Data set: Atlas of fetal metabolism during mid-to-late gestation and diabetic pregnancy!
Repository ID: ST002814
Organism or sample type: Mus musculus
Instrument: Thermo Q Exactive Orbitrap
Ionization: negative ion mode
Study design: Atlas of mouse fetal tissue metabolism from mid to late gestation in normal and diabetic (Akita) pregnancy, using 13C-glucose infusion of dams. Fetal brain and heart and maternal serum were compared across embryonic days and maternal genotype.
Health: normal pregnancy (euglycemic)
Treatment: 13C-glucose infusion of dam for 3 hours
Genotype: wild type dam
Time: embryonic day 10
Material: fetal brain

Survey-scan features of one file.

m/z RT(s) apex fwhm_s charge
254.015 450 6.1e4 22 -
121.039 450 5.4e4 28 -
80.964 450 5.2e4 419 -
202.071 450 4.4e4 25 -
190.013 450 4.0e4 25 -
351.072 450 3.7e4 25 -
299.031 450 2.8e4 22 -
145.056 450 2.7e4 16 -
721.097 450 2.6e4 19 -
278.998 450 2.3e4 12 -
196.060 450 2.2e4 22 -
149.074 450 1.9e4 19 -
521.032 453 1.5e5 35 1
787.114 453 1.5e5 22 1
148.070 453 8.8e4 22 -
396.017 453 8.2e4 35 -
96.976 453 8.2e4 70 -
646.047 453 7.5e4 29 -
175.060 453 6.8e4 73 -
191.055 453 6.6e4 38 -
912.129 453 6.2e4 19 -
667.117 453 5.4e4 25 1
73.568 453 5.4e4 22 -
337.089 453 3.9e4 35 -
585.123 453 3.7e4 32 -
174.962 453 3.4e4 16 -
164.961 453 2.8e4 22 -
351.056 453 2.7e4 16 -
253.001 453 2.5e4 22 -
257.102 453 2.5e4 16 -
175.015 453 2.4e4 22 -
241.011 453 2.4e4 28 -
356.975 453 2.2e4 19 -
596.084 453 2.1e4 19 -
710.137 453 2.0e4 25 -
184.953 453 1.9e4 54 -
668.028 453 1.9e4 29 -
446.144 453 1.8e4 13 -
129.057 453 1.7e4 13 -
73.567 453 1.6e4 19 -
118.903 453 1.6e4 38 -
94.976 453 1.5e4 19 -
185.056 453 1.5e4 19 -
113.034 456 1.1e5 25 -
401.945 456 1.0e5 38 1
182.937 456 9.8e4 45 -
298.971 456 8.2e4 41 1
286.977 456 7.6e4 38 -
299.968 456 7.6e4 41 -
173.044 456 7.0e4 51 -
417.999 456 6.6e4 19 -
396.005 456 5.6e4 19 -
371.082 456 4.2e4 19 -
256.060 456 4.1e4 19 -
145.080 456 4.1e4 19 -
145.107 456 4.1e4 29 -
145.042 456 4.0e4 16 -
543.015 456 3.9e4 16 -
411.982 456 3.9e4 22 -
190.035 456 3.6e4 89 -
214.071 456 3.4e4 35 -
341.050 456 3.1e4 19 -
94.969 456 2.8e4 162 -
365.134 456 2.7e4 22 -
175.085 456 2.7e4 25 -
174.999 456 2.6e4 19 -
382.549 456 2.5e4 16 -
771.119 456 2.5e4 13 -
383.046 456 2.3e4 16 -
110.007 456 2.2e4 19 -
276.109 456 2.0e4 16 -
934.109 456 2.0e4 13 -
137.034 456 1.9e4 89 -
125.034 456 1.9e4 35 -
381.202 456 1.8e4 115 -
185.081 456 1.7e4 99 -
94.982 456 1.7e4 16 -
201.039 456 1.6e4 44 -
413.155 456 1.4e4 13 -
180.065 456 1.3e4 32 -
292.058 459 1.2e5 19 -
569.185 459 1.0e5 13 -
375.949 459 9.2e4 22 -
255.008 459 7.7e4 19 -
471.104 459 7.7e4 19 -
367.050 459 5.7e4 25 -
278.042 459 5.7e4 13 -
167.042 459 5.4e4 22 -
281.977 459 5.3e4 16 -
319.026 459 5.2e4 16 -
479.922 459 4.1e4 16 -
321.129 459 3.7e4 25 -
94.992 459 3.4e4 81 -
460.109 459 3.2e4 35 -
482.090 459 2.6e4 19 -
681.118 459 2.3e4 13 -
174.076 459 2.3e4 19 -
323.072 459 1.8e4 13 -
444.171 463 1.4e5 22 1
221.076 463 1.4e5 22 1
466.122 463 1.3e5 16 -
182.955 463 8.3e4 76 -
578.087 463 5.7e4 13 -
305.011 463 3.8e4 19 -
173.956 463 2.0e4 31 -
376.004 463 1.9e4 16 -
328.057 466 1.7e5 16 -
293.042 466 1.3e5 13 -
341.108 466 1.2e5 25 -
453.072 466 1.1e5 13 -
150.057 466 1.1e5 9 -
264.108 466 1.0e5 22 -
271.060 466 9.3e4 16 -
130.040 466 6.4e4 16 -
306.020 466 4.8e4 22 -
359.168 466 2.9e4 16 -
324.093 466 2.2e4 19 -
286.060 469 1.6e5 25 1
263.008 469 1.6e5 22 -
320.010 469 1.3e5 16 1
173.008 469 1.2e5 93 -
145.049 469 1.0e5 28 -
130.999 469 7.7e4 19 -
144.005 469 6.6e4 76 -
162.957 469 5.3e4 729 -
521.130 469 5.1e4 13 -
302.098 469 4.5e4 19 -
338.073 469 4.3e4 13 -
272.088 469 4.3e4 25 -
189.039 469 3.8e4 54 -
217.082 469 3.2e4 22 -
475.110 469 2.7e4 12 -
236.030 469 2.5e4 16 -
246.961 469 2.4e4 306 -
289.069 469 2.0e4 13 -
76.519 469 2.0e4 13 -
295.093 469 1.7e4 16 -
292.079 472 6.9e4 25 -
307.114 472 6.5e4 22 -
170.033 472 4.7e4 38 -
193.034 472 4.6e4 34 -
357.133 472 4.4e4 35 -
301.114 472 3.5e4 22 -
151.060 472 3.4e4 16 -
672.206 472 2.7e4 15 -
144.065 472 2.4e4 28 -
243.062 472 2.0e4 16 -
188.961 472 1.8e4 25 -
171.029 472 1.5e4 16 -
315.080 475 1.5e5 28 -
397.114 475 1.0e5 15 -
95.960 475 9.4e4 12 -
182.934 475 8.5e4 19 -
317.087 475 8.3e4 28 1
148.031 475 6.5e4 19 -
316.083 475 6.3e4 28 -
204.050 475 4.8e4 19 -
361.100 475 4.5e4 15 -
292.067 475 3.7e4 22 -
163.051 475 3.6e4 19 -
180.029 475 3.0e4 60 -
107.044 475 3.0e4 12 -
461.111 475 2.9e4 28 -
305.931 475 2.7e4 22 -
152.001 475 2.6e4 22 -
224.082 475 2.6e4 467 -
99.044 475 1.8e4 35 -
322.035 475 1.6e4 28 -
110.023 475 1.5e4 122 -
147.042 478 1.5e5 22 -
134.035 478 1.4e5 9 -
293.098 478 1.3e5 19 -
146.068 478 1.2e5 19 -
146.037 478 1.2e5 28 -
351.093 478 1.1e5 32 1
104.061 478 1.0e5 19 -
244.101 478 8.9e4 15 -
96.979 478 8.8e4 12 -
96.943 478 8.6e4 19 -
243.959 478 8.1e4 22 -
201.059 478 7.9e4 19 -
147.000 478 7.8e4 22 -
295.105 478 7.6e4 19 1
146.053 478 7.5e4 16 -
258.038 478 6.9e4 22 -
244.068 478 6.8e4 22 -
202.062 478 6.2e4 22 -
146.035 478 5.8e4 22 -
294.101 478 5.4e4 19 -
96.971 478 5.3e4 25 -
534.159 478 4.7e4 22 -
477.167 478 4.6e4 16 -
174.063 478 4.3e4 28 -
349.119 478 3.1e4 35 -
500.152 478 2.9e4 22 -
499.149 478 2.6e4 19 -
544.166 478 2.6e4 12 -
96.955 478 2.6e4 16 -
242.079 478 2.5e4 16 -
337.127 478 2.4e4 29 -
